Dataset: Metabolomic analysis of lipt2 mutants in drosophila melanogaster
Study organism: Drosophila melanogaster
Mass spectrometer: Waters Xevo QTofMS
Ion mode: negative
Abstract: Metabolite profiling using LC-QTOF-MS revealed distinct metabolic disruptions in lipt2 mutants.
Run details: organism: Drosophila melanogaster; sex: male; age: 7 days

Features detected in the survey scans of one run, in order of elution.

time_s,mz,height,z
177,183.015,8.6e2,-
177,184.015,7.0e1,1
177,96.019,3.9e1,-
177,140.012,3.8e1,-
177,173.005,3.8e1,-
178,167.020,9.3e2,-
178,226.995,1.5e2,-
178,228.993,5.2e1,-
178,139.024,4.4e1,-
178,170.836,4.4e1,-
178,294.155,3.7e1,-
178,172.834,3.1e1,-
182,142.975,6.1e1,-
185,127.000,3.2e1,-
187,217.000,5.1e1,-
188,112.987,3.9e1,-
188,191.018,3.9e1,-
188,111.009,3.4e1,-
189,226.995,3.4e2,1
189,142.985,8.2e1,-
189,99.008,7.5e1,-
189,173.009,1.3e2,-
191,208.985,7.0e1,-
195,289.031,7.6e1,-
197,259.021,1.8e2,-
198,72.944,5.8e1,-
201,245.042,8.9e1,-
201,236.078,7.3e1,-
201,244.939,6.3e1,-
201,103.003,3.5e1,-
201,134.893,3.1e1,-
201,217.048,3.0e1,-
201,171.004,3.2e3,1
201,343.018,8.5e2,-
201,78.959,1.8e2,-
201,171.235,1.2e2,-
201,193.033,1.2e2,1
201,380.975,1.1e2,-
201,552.987,6.4e1,-
202,515.034,5.7e1,-
203,268.982,5.9e1,-
204,119.035,4.1e1,-
209,193.036,1.1e2,-
210,127.000,4.2e1,-
213,217.002,7.5e1,1
216,236.078,5.3e1,-
218,89.024,1.2e3,1
219,187.040,2.0e2,-
219,217.007,8.4e1,1
219,259.022,4.1e1,-
224,267.072,3.3e2,1
224,303.048,5.9e1,-
224,158.988,3.4e1,-
225,179.053,8.5e1,-
231,119.034,3.6e1,-
234,158.992,3.1e1,-
234,236.077,7.1e1,-
235,118.922,3.2e1,-
242,174.098,4.7e2,-
242,173.095,4.7e1,-
242,272.076,4.4e1,-
243,164.073,6.5e1,-
243,229.011,3.2e1,-
243,217.048,4.9e1,-
243,108.902,3.7e1,-
247,217.001,7.9e1,-
248,72.944,5.8e1,-
250,202.097,3.1e1,-
252,200.098,4.2e1,-
255,70.947,8.4e1,-
257,128.035,1.8e2,-
257,158.991,3.6e1,-
259,200.095,4.1e1,-
261,147.065,2.2e2,1
261,108.904,3.2e1,-
266,133.050,2.1e2,1
266,132.946,3.3e1,-
268,118.923,3.6e1,-
273,142.974,7.7e1,-
279,147.065,8.2e1,-
279,158.989,4.1e1,-
279,132.944,3.2e1,-
283,217.004,8.4e1,-
284,108.901,3.1e1,-
290,132.949,3.1e1,-
298,184.990,3.1e1,-
298,160.939,3.1e1,-
299,70.950,3.2e1,-
299,87.009,7.0e2,1
306,145.050,1.5e2,-
311,217.004,7.8e1,-
311,158.991,3.6e1,-
314,132.947,3.2e1,-
318,147.065,7.5e2,-
324,323.026,1.2e2,-
325,133.049,9.7e2,-
325,326.109,1.5e2,-
325,266.089,1.0e2,-
325,304.061,6.8e1,-
326,302.064,1.7e2,-
326,312.095,7.7e1,-
331,160.059,4.4e1,-
334,127.001,6.1e1,-
334,108.903,3.1e1,-
335,118.925,3.1e1,-
338,158.990,4.6e1,-
347,132.947,3.4e1,-
347,203.083,3.3e1,-
350,217.007,7.2e1,-
353,217.002,7.1e1,-
356,362.051,1.3e2,1
357,117.019,1.8e3,1
357,73.030,2.2e2,1
357,99.009,6.2e1,-
358,87.046,5.3e1,-
358,131.034,3.0e1,-
360,384.992,3.1e1,-
361,347.039,1.7e2,-
365,158.990,3.7e1,-
366,190.021,3.7e1,-
367,234.063,2.0e2,1
367,236.079,9.8e1,-
374,217.005,8.2e1,-
376,132.949,3.5e1,-
383,112.040,5.9e1,-
383,576.033,4.1e1,-
384,662.098,4.5e2,1
384,540.053,1.7e2,-
384,760.072,3.2e1,-
385,700.073,5.5e1,1
387,220.083,5.5e2,1
390,142.975,9.6e1,-
392,117.019,5.9e1,-
396,137.025,6.2e1,-
397,192.065,6.0e1,-
398,133.013,1.6e3,1
398,115.003,2.8e2,1
399,158.991,4.6e1,-
401,132.946,3.2e1,-
402,195.811,4.9e1,-
404,217.003,6.9e1,-
404,184.064,3.4e1,-
406,113.024,1.3e2,-
406,122.024,7.6e1,-
407,147.029,1.5e3,1
407,129.019,5.1e2,1
408,101.024,3.8e1,-
413,197.809,3.1e1,-
418,693.114,5.6e2,1
418,161.043,2.1e2,-
418,419.987,6.9e1,1
418,346.053,2.6e3,1
418,731.072,1.3e2,-
418,428.059,4.6e1,-
418,430.015,4.5e1,-
419,444.031,1.2e2,1
419,430.021,4.6e1,-
419,131.034,3.7e1,-
423,72.945,3.8e1,-
425,72.943,3.2e1,-
425,133.011,3.5e1,-
427,158.992,3.2e1,-
427,128.959,3.2e1,-
432,174.039,1.9e3,1
432,156.030,4.2e1,-
432,387.041,3.2e1,-
433,114.019,9.0e1,-
433,130.050,6.7e1,-
437,72.946,3.7e1,-
438,132.946,3.4e1,-
439,217.001,7.1e1,-
440,158.989,3.7e1,-
442,188.055,2.8e2,1
444,145.012,3.7e3,1
444,101.024,1.6e3,1
444,328.990,1.8e2,-
444,145.226,1.5e2,-
444,182.969,1.3e2,-
444,197.807,1.1e2,-
444,366.944,6.3e1,-
444,313.017,4.9e1,-
444,199.808,4.1e1,-
444,350.972,3.8e1,-
444,133.012,3.3e1,-
445,117.019,9.7e1,-
445,166.996,5.5e1,-
446,112.987,3.5e1,-
447,399.052,4.6e1,-
449,218.102,7.8e2,1
449,254.080,1.5e2,1
453,71.015,3.9e1,-
453,115.003,4.0e2,1
453,70.949,3.7e1,-
456,158.987,3.1e1,-
457,132.945,3.2e1,-
458,372.071,3.1e1,-
459,157.997,3.4e1,-
464,228.053,1.4e2,-
464,534.121,1.3e2,1
465,228.050,1.5e2,-
